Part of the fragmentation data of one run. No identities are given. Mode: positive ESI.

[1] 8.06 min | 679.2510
#m/z,int
366.1404,0.22
365.1365,1.00
338.1092,0.11
337.1056,0.51

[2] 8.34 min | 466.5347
#m/z,int
466.5367,1.00
441.8463,0.05
338.1115,0.04
337.1041,0.12

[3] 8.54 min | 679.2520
#m/z,int
367.1416,0.03
366.1385,0.23
365.1362,1.00
338.1074,0.09
337.1050,0.48

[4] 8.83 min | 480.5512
#m/z,int
480.5519,1.00
337.1020,0.09
105.0320,0.05

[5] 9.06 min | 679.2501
#m/z,int
367.1396,0.03
366.1383,0.21
365.1368,1.00
338.1089,0.10
337.1049,0.51

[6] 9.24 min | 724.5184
#m/z,int
679.4540,0.66
621.4172,0.75
563.3700,0.71
561.3608,0.33
554.8721,0.33
525.3583,0.42
505.3311,0.57
496.8337,0.34
496.3358,0.92
468.3289,0.30
467.8133,0.45
467.3096,0.52
448.2943,0.52
447.2939,0.57
438.7894,0.30
438.2842,0.72
409.7743,0.40
409.2705,0.61
389.2547,0.33
380.2491,0.49
361.2814,0.30
337.0996,0.84
331.2190,0.37
244.1664,0.28
175.1344,0.47
157.1052,0.41
117.0917,1.00

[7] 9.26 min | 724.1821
#m/z,int
680.4676,0.23
679.4429,0.16
622.4345,0.16
621.4282,0.28
612.4180,0.22
563.3736,0.38
525.8568,0.27
525.3481,0.36
516.8518,0.19
505.3347,0.29
496.3392,0.18
467.8109,0.31
467.3075,0.57
448.2918,0.23
447.2896,0.27
439.2953,0.14
438.7877,0.24
438.2895,0.42
413.2648,0.16
409.2692,0.21
389.2563,0.46
380.7466,0.14
380.2527,0.32
371.2397,0.15
351.2265,0.20
338.1092,0.22
337.1041,1.00
331.2099,0.14
233.1704,0.22
197.1125,0.17
186.1241,0.23
175.1351,0.21
157.1035,0.18
117.0921,0.73

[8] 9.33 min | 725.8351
#m/z,int
725.8344,1.00
680.4677,0.02
679.4605,0.07
621.4212,0.08
612.4155,0.03
583.9051,0.02
563.3748,0.06
525.8459,0.03
525.3468,0.03
506.3378,0.03
505.3317,0.07
496.8344,0.03
496.3294,0.06
467.8129,0.04
467.3130,0.08
447.2998,0.05
438.7940,0.03
438.2893,0.04
409.7744,0.02
409.2667,0.08
389.2544,0.06
380.7506,0.04
380.2493,0.05
371.2398,0.05
365.1383,0.05
337.1066,0.11
331.2071,0.02
313.2028,0.03
273.1899,0.02
233.1767,0.03
215.1463,0.03
186.1271,0.03
175.1353,0.03
157.1046,0.02
117.0926,0.11
87.0436,0.02

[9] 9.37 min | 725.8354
#m/z,int
725.8327,1.00
680.4594,0.04
679.4590,0.07
622.4247,0.03
621.4207,0.04
612.4142,0.03
583.3967,0.05
563.3787,0.06
554.8661,0.03
526.3566,0.03
525.3489,0.03
505.3315,0.04
496.8304,0.03
496.3291,0.08
467.8101,0.03
467.3098,0.09
447.2968,0.07
438.7882,0.04
438.2906,0.08
409.7704,0.04
409.2690,0.07
389.2500,0.08
380.7518,0.03
380.2491,0.04
371.2344,0.02
365.1450,0.02
351.2249,0.05
339.2859,0.02
337.1065,0.04
273.1907,0.02
215.1497,0.03
186.1260,0.05
175.1317,0.04
157.1040,0.04
117.0902,0.04
99.0817,0.02

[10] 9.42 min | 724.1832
#m/z,int
680.4650,0.35
679.4582,0.50
621.4204,0.74
612.4109,0.28
563.3848,0.36
554.3776,0.37
525.8607,0.32
525.3547,0.50
506.3476,0.25
505.3344,0.59
496.8329,0.24
496.3279,0.60
468.3148,0.32
467.8109,0.32
467.3154,1.00
447.2938,0.65
438.7903,0.45
438.2856,0.81
409.7705,0.38
409.2689,0.45
400.7661,0.21
389.2527,0.36
380.2431,0.27
371.2389,0.28
365.1364,0.24
351.2262,0.27
342.2198,0.20
337.1078,0.55
273.1862,0.22
233.1753,0.52
186.1277,0.31
175.1339,0.19
157.1021,0.39
117.0910,0.54
115.0760,0.20
99.0793,0.26

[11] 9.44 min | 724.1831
#m/z,int
680.4523,0.41
679.4634,0.78
622.4271,0.21
621.4175,0.46
583.3953,0.26
564.3812,0.21
563.3790,0.54
525.8535,0.33
525.3489,0.46
506.3359,0.24
505.3334,0.82
496.8340,0.35
496.3291,0.59
467.8165,0.60
467.3083,0.82
448.2932,0.20
447.2933,0.97
438.7905,0.45
438.2876,1.00
409.7731,0.23
409.2654,0.58
389.2556,0.64
380.2513,0.36
371.2437,0.24
365.1371,0.29
351.2249,0.60
337.1048,0.44
331.2145,0.32
313.2028,0.39
233.1710,0.30
186.1248,0.28
175.1332,0.61
117.0929,0.51
115.0760,0.19
99.0812,0.32
87.0462,0.22

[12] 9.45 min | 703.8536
#m/z,int
367.2706,0.03
366.1410,0.18
365.1360,1.00
355.0728,0.04
339.2890,0.11
337.1053,0.12
233.1744,0.07
184.0738,0.22
175.1350,0.09
157.1237,0.11
118.0944,0.03
117.0916,0.19
115.0745,0.10
108.0848,0.05
99.0817,0.07
87.0442,0.10

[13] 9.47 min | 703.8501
#m/z,int
366.1377,0.19
365.1356,1.00
355.0725,0.03
340.2897,0.04
339.2903,0.17
337.1074,0.10
233.1723,0.04
184.0734,0.24
175.1314,0.14
157.1208,0.07
118.0937,0.06
117.0914,0.22
115.0756,0.11
108.0864,0.04
99.0823,0.05
87.0447,0.05

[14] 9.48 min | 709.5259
#m/z,int
706.4899,0.04
692.6494,0.02
679.4664,0.04
563.3775,0.04
505.3378,0.05
447.2927,0.05
389.2534,0.03
371.2426,0.03
367.1400,0.02
366.1407,0.21
365.1365,1.00
338.1089,0.04
337.1055,0.09
291.2165,0.02
233.1763,0.06
224.1698,0.02
195.1487,0.03
186.1252,0.04
184.0727,0.02
175.1344,0.10
166.1306,0.04
157.1198,0.06
137.1082,0.06
117.0919,0.12
115.0755,0.04
108.0870,0.13
99.0808,0.05
87.0462,0.03

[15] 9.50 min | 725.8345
#m/z,int
725.8347,1.00
679.4556,0.07
621.4172,0.06
583.3903,0.04
564.3779,0.03
563.3802,0.07
554.3731,0.06
525.8600,0.03
525.3524,0.06
505.3351,0.06
503.3184,0.03
496.8354,0.04
496.3320,0.05
487.3229,0.03
467.8125,0.04
467.3073,0.11
458.3091,0.03
447.2943,0.08
438.7925,0.05
438.2889,0.07
429.2865,0.04
409.7704,0.07
409.2658,0.05
389.2528,0.05
380.7466,0.03
380.2474,0.08
371.2398,0.02
351.2251,0.03
337.1043,0.04
313.1978,0.04
186.1261,0.04
175.1336,0.05
157.1238,0.03
117.0910,0.06
99.0813,0.03
87.0427,0.03

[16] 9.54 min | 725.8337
#m/z,int
725.8335,1.00
680.4640,0.03
679.4618,0.05
641.4327,0.03
621.4148,0.04
612.4200,0.03
564.3825,0.03
563.3789,0.05
554.3740,0.04
525.8529,0.02
525.3481,0.04
505.3375,0.06
496.8307,0.03
496.3344,0.06
467.8089,0.05
467.3096,0.09
448.2959,0.03
447.2942,0.09
438.7961,0.03
438.2929,0.07
409.7679,0.02
409.2687,0.09
400.2693,0.03
390.2549,0.02
389.2512,0.05
380.2454,0.05
371.2458,0.03
365.1325,0.03
351.2301,0.03
337.1082,0.04
313.2030,0.04
244.1654,0.02
186.1259,0.04
175.1334,0.04
157.1047,0.03
117.0919,0.07

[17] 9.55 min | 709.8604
#m/z,int
679.4596,0.07
621.4221,0.05
564.3838,0.03
563.3781,0.05
506.3360,0.03
505.3372,0.07
447.2928,0.08
429.2840,0.02
389.2521,0.07
367.1403,0.04
366.1413,0.27
365.1363,1.00
337.1060,0.06
291.2184,0.04
280.2644,0.03
243.1009,0.02
233.1730,0.10
215.1253,0.02
195.8035,0.02
195.1505,0.06
186.1271,0.03
184.0720,0.04
176.1372,0.03
175.1337,0.16
173.1200,0.03
166.1289,0.05
157.1228,0.07
137.1060,0.08
117.0918,0.16
115.0748,0.09
108.0859,0.17
99.0820,0.06
87.0435,0.06
81.0320,0.03

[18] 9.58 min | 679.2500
#m/z,int
367.1436,0.02
366.1400,0.23
365.1360,1.00
338.1075,0.09
337.1053,0.47

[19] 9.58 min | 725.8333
#m/z,int
725.8328,1.00
680.4661,0.04
679.4659,0.06
622.4291,0.03
621.4135,0.05
583.3900,0.03
563.3757,0.06
554.8713,0.03
554.3724,0.06
525.8497,0.04
525.3542,0.05
505.3351,0.06
496.8291,0.03
496.3270,0.06
467.8146,0.04
467.3095,0.12
448.2981,0.02
447.2950,0.08
438.7942,0.05
438.2915,0.10
409.2684,0.08
389.2566,0.05
380.7491,0.04
380.2478,0.05
371.2419,0.02
351.2239,0.04
337.1067,0.02
313.2032,0.05
233.1748,0.03
215.1451,0.02
186.1243,0.03
175.1328,0.02
157.1048,0.04
117.0909,0.07
115.0749,0.04
99.0816,0.03

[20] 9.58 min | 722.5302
#m/z,int
679.4613,0.56
621.4241,0.43
583.8976,0.30
583.3942,0.37
563.3741,0.47
554.8744,0.36
554.3708,0.38
525.3477,0.49
505.3348,0.76
496.8364,0.41
496.3331,0.88
468.3116,0.24
467.8078,0.61
467.3088,0.58
448.2973,0.23
447.2957,0.93
438.7909,0.70
438.2875,1.00
429.2818,0.23
409.7682,0.31
409.2675,0.41
390.2531,0.25
389.2508,0.48
380.7475,0.36
380.2494,0.65
371.2387,0.29
351.2303,0.25
337.1026,0.30
331.2111,0.36
313.1995,0.29
233.1746,0.35
186.1254,0.28
175.1338,0.55
157.1064,0.24
117.0920,0.68
99.0801,0.37

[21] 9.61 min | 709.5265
#m/z,int
679.4645,0.03
564.3697,0.02
563.3792,0.06
505.3393,0.04
448.2933,0.02
447.2955,0.03
389.2511,0.03
367.1397,0.03
366.1390,0.22
365.1364,1.00
337.1091,0.09
291.2173,0.02
233.1759,0.10
195.1524,0.05
186.1246,0.02
184.0730,0.03
175.1331,0.12
166.1292,0.04
157.1208,0.07
137.1074,0.11
117.0909,0.14
115.0736,0.08
108.0862,0.11
99.0798,0.05
87.0461,0.07

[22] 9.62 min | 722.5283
#m/z,int
680.4677,0.39
679.4609,0.74
622.4172,0.29
621.4189,0.82
583.3930,0.31
563.3750,0.41
554.3688,0.58
525.8539,0.41
525.3527,0.70
505.3321,0.81
496.8351,0.80
496.3305,0.80
468.3151,0.40
467.8125,0.40
467.3093,0.96
447.2952,0.98
438.7903,0.64
438.2910,1.00
409.7685,0.64
409.2658,0.66
389.2499,0.62
380.7492,0.42
380.2480,0.75
371.2405,0.41
351.2285,0.46
337.1018,0.33
331.2066,0.29
313.1982,0.65
233.1741,0.35
186.1247,0.41
184.0747,0.29
175.1320,0.80
157.1218,0.42
117.0912,0.80
115.0759,0.36
99.0799,0.36

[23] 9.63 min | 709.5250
#m/z,int
679.4613,0.03
621.4197,0.03
563.3840,0.04
505.3336,0.05
487.3239,0.03
447.2872,0.03
389.2542,0.04
367.1438,0.02
366.1382,0.20
365.1363,1.00
337.1052,0.06
233.1716,0.05
215.1649,0.02
195.1486,0.02
175.1329,0.11
166.1281,0.05
157.1227,0.07
137.1075,0.10
118.0946,0.02
117.0916,0.14
115.0751,0.06
108.0858,0.14
99.0818,0.03
87.0442,0.10

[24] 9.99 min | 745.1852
#m/z,int
745.1841,1.00
738.5075,0.06
737.5049,0.12
679.4649,0.09
679.4076,0.04
621.4183,0.07
613.4149,0.05
603.5475,0.07
583.9042,0.06
564.3819,0.04
563.3790,0.06
554.3710,0.09
525.8561,0.09
525.3511,0.12
524.8428,0.04
505.3391,0.08
496.3348,0.09
487.3296,0.04
467.8104,0.04
467.3092,0.10
447.2937,0.14
438.2878,0.14
437.2793,0.06
409.2704,0.08
389.2460,0.05
380.2456,0.07
351.7274,0.04
337.1091,0.16
233.1728,0.06
186.1258,0.09
184.0741,0.16
175.1357,0.09
157.1078,0.04
117.0908,0.14
115.0754,0.06
87.0445,0.06

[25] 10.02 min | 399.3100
#m/z,int
399.3083,1.00
396.4633,0.06
133.9750,0.13
116.9688,0.05
115.9642,0.06
105.0324,0.05

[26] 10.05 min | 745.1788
#m/z,int
745.1796,1.00
738.4924,0.05
737.5045,0.08
679.4550,0.08
621.4155,0.07
612.4170,0.04
583.8976,0.04
583.3927,0.06
563.3738,0.08
555.3806,0.04
554.8752,0.05
554.3718,0.04
525.8438,0.05
525.3550,0.09
505.3311,0.10
496.3337,0.09
467.8103,0.07
467.3112,0.08
447.2891,0.08
438.2896,0.15
409.7704,0.09
409.2678,0.12
389.2494,0.05
380.7544,0.04
380.2485,0.04
371.2407,0.04
351.2279,0.06
337.1050,0.09
313.1994,0.06
244.1659,0.04
233.1774,0.07
186.1237,0.04
184.0747,0.06
175.1374,0.04
117.0914,0.11
99.0787,0.05

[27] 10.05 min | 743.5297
#m/z,int
738.5026,0.32
737.4984,0.74
680.4637,0.33
679.4620,0.58
621.4147,0.59
603.5314,0.35
583.3907,0.35
564.3749,0.32
563.3719,0.66
554.3746,0.60
525.8553,0.31
525.3512,0.89
505.3316,0.62
496.8310,0.61
496.3295,0.75
495.3245,0.36
467.3110,0.65
448.2942,0.38
447.2971,1.00
438.7901,0.51
438.2914,0.55
409.7653,0.31
409.2640,0.48
389.2521,0.81
380.2459,0.48
342.2222,0.33
337.1099,0.45
331.2134,0.40
215.1445,0.31
186.1219,0.45
184.0757,0.40
175.1320,0.50
157.1208,0.32
117.0910,0.68
115.0739,0.34
99.0811,0.44

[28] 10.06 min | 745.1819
#m/z,int
745.1849,1.00
737.4993,0.06
679.4633,0.07
621.4166,0.05
583.3981,0.04
563.3748,0.08
554.8760,0.07
554.3737,0.09
525.8431,0.04
525.3569,0.10
506.3403,0.04
505.3348,0.08
497.3326,0.05
496.8307,0.04
496.3323,0.11
467.8216,0.07
467.3049,0.10
447.2949,0.09
438.7895,0.09
438.2919,0.16
437.2859,0.04
409.7717,0.04
409.2682,0.10
389.2527,0.09
380.7465,0.05
380.2489,0.07
342.2231,0.05
337.1074,0.06
233.1752,0.05
186.1265,0.06
184.0759,0.06
175.1332,0.06
157.1200,0.04
157.1044,0.04
117.0916,0.11
108.0888,0.04

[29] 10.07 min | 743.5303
#m/z,int
738.5104,0.27
737.4986,0.54
680.4628,0.23
679.4623,0.54
621.4211,0.51
583.3916,0.43
563.3782,0.46
554.8813,0.32
554.3713,0.38
525.8649,0.37
525.3534,0.26
505.3378,0.41
496.8377,0.43
496.3308,1.00
467.8113,0.33
467.3081,0.75
458.3066,0.27
447.2928,0.64
438.7903,0.35
438.2900,0.57
409.7702,0.25
409.2654,0.78
389.2509,0.61
380.2473,0.43
365.1351,0.25
337.1026,0.68
273.1867,0.30
215.1471,0.23
186.1231,0.48
184.0737,0.31
175.1320,0.34
157.1218,0.31
157.1021,0.43
117.0906,0.80
115.0765,0.34
99.0814,0.33

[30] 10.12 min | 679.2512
#m/z,int
367.1406,0.03
366.1393,0.22
365.1365,1.00
338.1089,0.10
337.1049,0.44

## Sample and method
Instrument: maXis
Run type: blank
Method: C18 RP-UPLC maXis Impact positive mode
Tags: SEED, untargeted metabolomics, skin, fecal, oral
